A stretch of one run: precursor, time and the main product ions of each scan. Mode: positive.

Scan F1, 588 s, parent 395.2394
    134.0959 | 999
    135.0524 | 333
    135.0824 | 244
    135.0985 | 430
    147.0819 | 320
    148.9733 | 232
    149.0631 | 282
    158.9571 | 265
    188.0362 | 232
    196.0776 | 253
    206.1163 | 240
    209.1030 | 249
    212.2510 | 249
    226.9551 | 641
    227.1528 | 236
    264.8817 | 240
    266.1031 | 236
    271.1271 | 270
    297.1674 | 244
    301.2249 | 270
    322.2517 | 464
    323.2587 | 265
    329.2462 | 232
    349.2368 | 392
    379.3054 | 240
    393.2244 | 270
    393.2573 | 287
    393.2870 | 253

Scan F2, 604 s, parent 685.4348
    148.9224 | 117
    175.0475 | 89
    233.0784 | 88
    244.1603 | 91
    252.1613 | 94
    269.9498 | 110
    274.2751 | 97
    281.0258 | 93
    343.2184 | 97
    345.2422 | 118
    349.2098 | 86
    357.1425 | 91
    367.9931 | 94
    373.2745 | 86
    380.1927 | 112
    402.2611 | 86
    405.2570 | 118
    416.2518 | 99
    445.1729 | 102
    458.3002 | 94
    511.8305 | 97
    519.9489 | 89
    533.3203 | 94
    545.6945 | 96
    554.3802 | 109
    577.1419 | 97
    682.1331 | 107
    685.4355 | 999

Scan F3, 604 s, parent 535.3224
    78.9636 | 113
    104.0056 | 137
    123.0415 | 98
    132.1137 | 98
    132.9926 | 109
    148.9831 | 96
    196.0219 | 120
    209.1893 | 141
    211.2473 | 100
    230.9829 | 104
    239.0464 | 100
    243.1487 | 137
    273.9525 | 98
    278.1970 | 118
    284.8202 | 115
    300.1460 | 100
    301.1559 | 96
    301.2141 | 104
    302.9629 | 96
    317.6628 | 96
    336.8575 | 146
    339.1381 | 96
    343.2102 | 96
    343.2433 | 115
    450.3132 | 117
    451.7824 | 124
    533.4180 | 130
    535.3218 | 999

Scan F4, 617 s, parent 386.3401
    80.9490 | 112
    111.1196 | 63
    121.0996 | 59
    196.0605 | 73
    201.0578 | 79
    203.1859 | 74
    210.0753 | 76
    210.9984 | 64
    217.0504 | 62
    219.0347 | 68
    219.0634 | 67
    243.2114 | 85
    245.2077 | 70
    255.1718 | 70
    261.1639 | 64
    262.0835 | 80
    268.1753 | 59
    302.6993 | 69
    311.2744 | 71
    316.2028 | 92
    341.1392 | 84
    341.2162 | 67
    342.2415 | 100
    343.2151 | 100
    356.2954 | 69
    383.4160 | 74
    384.0546 | 64
    386.3381 | 999

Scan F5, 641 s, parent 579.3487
    148.9768 | 137
    156.0724 | 90
    177.0090 | 107
    183.0960 | 99
    189.0535 | 99
    203.0240 | 93
    241.0443 | 92
    255.0728 | 104
    265.2884 | 111
    289.2012 | 125
    297.1352 | 97
    315.1860 | 104
    327.2246 | 222
    328.2287 | 213
    343.2246 | 104
    373.2306 | 113
    377.0192 | 88
    377.1042 | 120
    387.2002 | 86
    397.1324 | 109
    399.1275 | 93
    409.1583 | 107
    410.0354 | 92
    441.3288 | 90
    444.2506 | 97
    445.0660 | 99
    445.1327 | 107
    579.3488 | 999

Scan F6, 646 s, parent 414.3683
    95.0857 | 60
    116.9911 | 91
    120.0862 | 88
    120.9854 | 62
    140.0689 | 64
    143.0871 | 70
    152.1484 | 88
    158.9689 | 86
    161.0712 | 78
    170.0174 | 80
    181.0625 | 78
    193.0208 | 79
    247.0531 | 86
    256.1594 | 63
    278.1853 | 80
    280.1483 | 70
    282.1717 | 64
    286.1998 | 70
    287.2433 | 65
    299.1187 | 67
    345.2314 | 68
    346.2378 | 74
    355.1835 | 70
    371.2318 | 60
    378.2162 | 63
    399.3414 | 69
    411.4735 | 63
    414.3705 | 999

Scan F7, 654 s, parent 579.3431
    148.9818 | 153
    174.9960 | 131
    196.0146 | 96
    210.0453 | 160
    232.0274 | 120
    245.0909 | 125
    252.9710 | 131
    270.9183 | 110
    327.2248 | 206
    341.1993 | 160
    343.2146 | 346
    351.2168 | 105
    362.1103 | 193
    373.2307 | 259
    377.1836 | 99
    401.1101 | 101
    415.2469 | 127
    417.2302 | 147
    430.2922 | 127
    445.3116 | 101
    455.0972 | 129
    457.1138 | 99
    466.9717 | 184
    493.2657 | 114
    512.3839 | 129
    537.4135 | 112
    577.2992 | 153
    579.3442 | 999

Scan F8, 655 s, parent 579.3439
    90.9745 | 131
    106.9485 | 106
    178.8952 | 164
    184.1050 | 86
    184.8826 | 97
    214.0075 | 113
    231.0622 | 111
    235.0158 | 84
    255.0457 | 82
    257.1135 | 95
    277.2068 | 100
    287.1476 | 77
    291.0143 | 118
    326.9957 | 78
    327.2210 | 394
    328.2263 | 159
    343.2323 | 93
    344.2126 | 78
    345.2387 | 80
    349.1354 | 131
    373.2284 | 115
    400.1265 | 100
    443.1487 | 91
    497.8405 | 84
    507.0598 | 89
    576.3765 | 86
    577.3538 | 91
    579.3428 | 999

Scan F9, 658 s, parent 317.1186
    92.8981 | 130
    100.9681 | 140
    134.0668 | 136
    135.0815 | 107
    147.1099 | 85
    153.9386 | 166
    158.1102 | 87
    158.9612 | 103
    161.9275 | 115
    175.9707 | 109
    177.0853 | 109
    181.0490 | 95
    181.9486 | 120
    186.1045 | 95
    187.1038 | 111
    192.1186 | 128
    212.1193 | 87
    215.0944 | 107
    231.1569 | 93
    236.8951 | 87
    243.1267 | 118
    247.0872 | 95
    251.1190 | 120
    260.1100 | 113
    291.1307 | 91
    304.1353 | 89
    315.1826 | 156
    317.1168 | 999

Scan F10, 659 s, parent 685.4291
    90.9749 | 145
    107.9649 | 145
    127.1494 | 125
    158.9613 | 114
    162.9967 | 116
    175.0305 | 109
    177.0139 | 216
    177.1118 | 145
    184.8847 | 132
    218.9249 | 120
    297.1140 | 118
    298.7404 | 190
    311.1503 | 125
    313.1874 | 138
    315.2383 | 114
    343.2072 | 116
    346.2455 | 114
    367.8724 | 143
    383.0017 | 154
    395.2164 | 143
    409.7567 | 118
    450.3186 | 123
    488.9801 | 183
    496.2646 | 134
    497.2660 | 112
    505.3355 | 138
    683.4358 | 183
    685.4289 | 999

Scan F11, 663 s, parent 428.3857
    90.9753 | 236
    109.0644 | 73
    134.0528 | 64
    149.9808 | 61
    158.9624 | 215
    159.0387 | 78
    173.0709 | 66
    174.9933 | 81
    176.9819 | 66
    184.9696 | 64
    191.1053 | 61
    192.1541 | 74
    192.8989 | 74
    200.9522 | 61
    205.9997 | 69
    247.0525 | 94
    256.0570 | 70
    264.0293 | 100
    285.1206 | 69
    287.1618 | 65
    306.8133 | 74
    315.1859 | 86
    360.1649 | 65
    381.2524 | 65
    414.3564 | 73
    426.2920 | 120
    426.3300 | 68
    428.3851 | 999

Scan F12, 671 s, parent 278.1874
    91.0514 | 197
    103.0526 | 149
    105.0698 | 403
    115.0527 | 183
    116.0556 | 177
    117.0669 | 799
    129.0683 | 289
    135.0025 | 147
    141.0688 | 158
    142.0740 | 174
    155.0821 | 420
    178.0790 | 279
    179.0845 | 445
    180.0887 | 227
    191.0844 | 999
    192.0912 | 282
    193.0965 | 362
    194.1082 | 160
    203.0830 | 224
    204.0894 | 172
    205.0978 | 683
    205.1328 | 156
    217.0975 | 261
    218.1067 | 681
    219.1116 | 247
    233.1313 | 640
    235.1321 | 149
    278.1883 | 209

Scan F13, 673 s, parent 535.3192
    89.9423 | 134
    162.9939 | 182
    171.9613 | 123
    179.0400 | 94
    180.9763 | 110
    193.0064 | 147
    203.0712 | 103
    206.9707 | 95
    231.0443 | 99
    233.0733 | 290
    239.0443 | 110
    247.0648 | 101
    269.0760 | 125
    296.8084 | 114
    308.1900 | 101
    334.7925 | 110
    339.1386 | 95
    343.2218 | 149
    361.8038 | 110
    365.1276 | 118
    369.1194 | 110
    371.0162 | 119
    407.2166 | 103
    409.1967 | 107
    491.3027 | 103
    494.2638 | 105
    533.3238 | 101
    535.3207 | 999

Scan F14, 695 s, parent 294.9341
    90.9773 | 146
    91.9780 | 89
    97.9480 | 88
    115.9621 | 999
    116.9685 | 117
    117.9585 | 383
    118.9606 | 165
    119.9545 | 268
    126.9603 | 79
    127.9523 | 91
    128.9566 | 78
    133.9716 | 125
    139.1447 | 84
    139.9996 | 81
    158.9630 | 83
    168.0776 | 109
    177.0894 | 78
    179.9793 | 99
    182.0950 | 81
    184.0208 | 92
    204.1055 | 102
    204.9812 | 94
    211.9394 | 191
    213.9460 | 84
    247.9614 | 162
    254.1346 | 101
    279.0924 | 84
    293.2082 | 94

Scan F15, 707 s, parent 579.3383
    134.0680 | 95
    145.0975 | 95
    175.0002 | 119
    181.0205 | 103
    181.9446 | 86
    202.9822 | 111
    241.0362 | 81
    247.2008 | 84
    255.0796 | 90
    273.1725 | 98
    293.2385 | 100
    299.2364 | 94
    311.0390 | 84
    327.2180 | 357
    328.2215 | 123
    331.0651 | 110
    374.2321 | 131
    397.2233 | 87
    411.1106 | 103
    413.1769 | 95
    441.1780 | 87
    445.2501 | 81
    452.8114 | 95
    494.2211 | 90
    494.2742 | 86
    539.6106 | 90
    576.2214 | 81
    579.3389 | 999

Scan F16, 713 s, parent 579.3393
    90.9778 | 107
    158.9623 | 127
    177.0016 | 109
    181.0953 | 99
    185.0762 | 133
    209.1137 | 97
    213.0041 | 165
    244.9925 | 101
    259.0985 | 109
    269.0674 | 97
    281.0277 | 107
    294.1544 | 103
    299.1911 | 99
    327.2232 | 352
    328.1235 | 103
    328.2226 | 157
    333.0826 | 129
    341.1011 | 107
    341.1966 | 101
    343.2151 | 183
    344.2475 | 109
    367.0227 | 133
    373.2261 | 163
    412.0173 | 107
    413.1721 | 97
    421.0974 | 114
    515.0696 | 107
    579.3400 | 999

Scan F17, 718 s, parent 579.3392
    90.9759 | 131
    163.0003 | 83
    165.1034 | 88
    193.0050 | 87
    210.9983 | 113
    226.0598 | 78
    227.0892 | 83
    248.0266 | 93
    248.2267 | 114
    255.0504 | 83
    311.1052 | 87
    315.1823 | 83
    315.2105 | 83
    326.2574 | 113
    327.2188 | 302
    328.2267 | 85
    343.2104 | 214
    345.2368 | 88
    357.1915 | 80
    367.1981 | 96
    373.2302 | 101
    374.2249 | 111
    392.1872 | 90
    409.1615 | 96
    418.2230 | 93
    465.2129 | 96
    535.3698 | 103
    579.3394 | 999

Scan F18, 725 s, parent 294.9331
    78.9232 | 93
    80.9226 | 107
    90.9733 | 318
    95.0903 | 90
    115.9621 | 999
    116.9660 | 85
    117.9578 | 664
    118.9697 | 92
    119.0825 | 105
    119.9525 | 212
    125.9537 | 107
    128.0551 | 85
    131.9354 | 114
    133.9713 | 110
    134.9990 | 92
    135.9666 | 85
    139.9804 | 90
    158.9623 | 88
    179.0569 | 93
    202.0790 | 100
    207.0775 | 110
    210.0748 | 112
    211.9409 | 136
    213.9418 | 93
    216.0902 | 85
    229.9549 | 192
    254.2779 | 166
    293.1252 | 85

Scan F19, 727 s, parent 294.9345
    76.9334 | 102
    90.9743 | 86
    97.0645 | 126
    97.9498 | 80
    105.9389 | 102
    115.9624 | 999
    116.9900 | 78
    117.9580 | 753
    117.9741 | 105
    119.9546 | 250
    133.9727 | 146
    137.0631 | 101
    139.9946 | 80
    157.9863 | 102
    158.9611 | 200
    159.0826 | 98
    211.9407 | 206
    213.9391 | 78
    217.0913 | 95
    217.1206 | 93
    227.0353 | 78
    227.0952 | 99
    229.9561 | 124
    232.9381 | 87
    247.9608 | 229
    250.1536 | 93
    254.2736 | 83
    280.1023 | 95

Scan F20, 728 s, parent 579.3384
    172.9757 | 107
    173.0515 | 79
    175.0316 | 111
    204.9096 | 89
    220.9955 | 76
    250.0090 | 101
    252.8775 | 76
    257.2907 | 116
    262.8851 | 92
    279.0121 | 94
    302.8439 | 91
    306.0245 | 109
    310.1488 | 76
    327.2224 | 111
    338.7081 | 87
    343.1789 | 114
    353.1530 | 86
    373.2229 | 160
    374.2347 | 173
    378.1158 | 76
    405.2224 | 78
    411.0739 | 89
    413.0108 | 96
    422.1713 | 87
    473.0753 | 87
    513.2170 | 83
    577.3351 | 96
    579.3394 | 999

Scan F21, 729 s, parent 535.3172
    90.9741 | 94
    119.0027 | 94
    155.9839 | 91
    158.9624 | 141
    172.9837 | 89
    177.0098 | 178
    191.0631 | 114
    195.0266 | 101
    209.8681 | 94
    213.0067 | 152
    215.1160 | 92
    225.1256 | 89
    230.0498 | 89
    234.9085 | 92
    254.9304 | 92
    267.0792 | 104
    283.0113 | 102
    301.2022 | 261
    328.8446 | 109
    329.2016 | 96
    353.2368 | 144
    361.2272 | 102
    368.9950 | 96
    399.2981 | 89
    421.0084 | 96
    443.2892 | 105
    529.3939 | 117
    535.3138 | 999

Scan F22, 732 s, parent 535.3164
    116.9880 | 111
    133.0480 | 104
    162.9960 | 176
    179.0124 | 93
    185.9756 | 130
    186.0732 | 104
    189.0516 | 134
    190.8682 | 107
    194.8185 | 95
    221.0047 | 99
    222.9177 | 127
    231.0793 | 113
    233.0689 | 178
    255.0543 | 157
    271.1033 | 107
    294.9272 | 155
    316.1860 | 93
    345.2005 | 107
    345.2300 | 102
    400.7813 | 116
    405.1230 | 122
    439.1150 | 104
    449.1978 | 95
    519.8008 | 115
    531.9954 | 104
    533.3029 | 104
    533.3994 | 100
    535.3173 | 999

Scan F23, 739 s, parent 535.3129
    90.9796 | 159
    116.9899 | 101
    118.0588 | 112
    122.9512 | 97
    132.9835 | 106
    135.0016 | 96
    163.9854 | 119
    191.0326 | 103
    193.0022 | 92
    200.1145 | 97
    232.9921 | 113
    247.1160 | 99
    257.0036 | 112
    271.0831 | 119
    301.2042 | 168
    323.1122 | 97
    325.2064 | 94
    335.7982 | 96
    355.1433 | 92
    356.2565 | 99
    393.0576 | 120
    396.1140 | 120
    467.1256 | 101
    468.2017 | 92
    478.2473 | 96
    491.2725 | 96
    519.3374 | 92
    535.3137 | 999

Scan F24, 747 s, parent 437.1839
    80.0575 | 115
    90.9699 | 103
    105.0727 | 126
    132.9852 | 98
    135.0012 | 96
    148.9813 | 109
    158.9585 | 115
    162.9953 | 406
    170.0280 | 105
    184.8837 | 107
    197.0966 | 118
    233.0764 | 137
    255.0526 | 218
    261.0854 | 107
    299.1077 | 159
    301.0809 | 113
    303.1062 | 98
    326.1988 | 105
    327.2154 | 148
    371.1768 | 100
    372.2039 | 96
    373.2261 | 124
    389.1642 | 98
    390.2238 | 109
    393.1667 | 127
    435.1339 | 113
    435.3703 | 116
    437.1853 | 999

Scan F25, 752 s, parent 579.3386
    90.9740 | 119
    134.9416 | 75
    158.9622 | 99
    175.0288 | 104
    193.0077 | 115
    223.2560 | 80
    228.9773 | 82
    250.0780 | 107
    253.0355 | 96
    255.0541 | 91
    262.0186 | 83
    278.9999 | 101
    299.2015 | 77
    307.0511 | 74
    317.1936 | 97
    327.2183 | 97
    328.2352 | 74
    343.2129 | 77
    374.2299 | 77
    395.0742 | 80
    396.8582 | 80
    398.0908 | 86
    399.1148 | 86
    453.2677 | 90
    461.3277 | 75
    493.2221 | 79
    577.2344 | 77
    579.3395 | 999

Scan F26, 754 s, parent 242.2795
    88.9242 | 65
    99.9366 | 66
    100.1098 | 270
    102.9620 | 76
    107.0565 | 71
    109.0675 | 96
    115.9575 | 70
    128.1381 | 93
    130.1669 | 82
    130.9574 | 76
    142.1564 | 999
    143.1643 | 119
    143.9734 | 116
    144.1617 | 73
    148.9582 | 60
    158.9540 | 85
    163.9705 | 71
    168.0713 | 86
    172.0845 | 110
    184.2016 | 120
    185.2095 | 77
    186.2189 | 364
    187.2308 | 119
    198.1053 | 59
    224.1619 | 85
    226.2023 | 60
    228.8681 | 62
    242.2799 | 759

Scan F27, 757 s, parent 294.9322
    64.9786 | 95
    78.9264 | 84
    90.9743 | 191
    115.8717 | 116
    115.9611 | 999
    117.9560 | 580
    119.9554 | 124
    121.9517 | 84
    125.9574 | 109
    133.9725 | 119
    151.9766 | 92
    158.9619 | 246
    160.0809 | 98
    172.0840 | 100
    198.2139 | 87
    213.9340 | 96
    216.0833 | 87
    229.9471 | 286
    236.2033 | 104
    248.1279 | 119
    250.1109 | 85
    254.0946 | 75
    254.1358 | 87
    254.2762 | 153
    255.2712 | 80
    279.1230 | 95
    293.1340 | 96
    293.1782 | 71

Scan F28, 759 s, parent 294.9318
    84.0893 | 59
    90.9730 | 130
    107.0799 | 76
    115.9607 | 999
    117.9568 | 451
    118.9560 | 139
    119.9568 | 147
    121.9494 | 74
    125.9508 | 70
    128.9581 | 74
    133.9724 | 198
    137.9687 | 61
    148.9528 | 65
    158.9629 | 139
    161.0153 | 78
    172.0841 | 81
    187.0299 | 69
    203.0880 | 86
    212.1128 | 80
    229.9465 | 78
    231.9512 | 77
    247.9731 | 85
    249.1402 | 61
    250.1202 | 70
    254.2757 | 89
    255.2742 | 62
    257.1229 | 80
    293.1607 | 65

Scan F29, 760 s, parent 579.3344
    90.9771 | 89
    119.0819 | 110
    158.9576 | 141
    163.0016 | 90
    184.8802 | 162
    224.0898 | 109
    231.1043 | 99
    241.0612 | 89
    259.0870 | 107
    276.9847 | 107
    278.1903 | 82
    305.0977 | 92
    311.0327 | 130
    312.2680 | 92
    327.2143 | 209
    327.3114 | 85
    328.2220 | 97
    339.1336 | 102
    346.1989 | 85
    369.0566 | 82
    373.2220 | 213
    375.0498 | 100
    387.0870 | 94
    428.2058 | 95
    473.2013 | 97
    493.2340 | 97
    576.3821 | 82
    579.3361 | 999

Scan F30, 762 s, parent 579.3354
    155.0235 | 107
    156.9851 | 116
    158.9990 | 101
    175.9998 | 92
    177.0061 | 114
    203.1395 | 128
    213.1076 | 124
    220.9943 | 101
    223.0589 | 101
    239.0014 | 93
    241.0279 | 93
    255.0526 | 181
    261.0818 | 92
    279.1866 | 118
    327.2207 | 214
    344.2164 | 114
    365.1460 | 95
    373.2274 | 92
    374.2250 | 93
    399.1208 | 107
    413.3158 | 93
    484.8234 | 107
    493.0697 | 133
    509.3825 | 93
    514.0437 | 99
    526.2120 | 107
    577.3780 | 111
    579.3359 | 999

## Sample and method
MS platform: maXis
Study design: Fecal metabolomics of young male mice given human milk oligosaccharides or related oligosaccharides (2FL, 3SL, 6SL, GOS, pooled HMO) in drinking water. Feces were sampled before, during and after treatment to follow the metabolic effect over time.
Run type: blank
Method: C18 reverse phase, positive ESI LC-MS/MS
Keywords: Metabolomics
MassIVE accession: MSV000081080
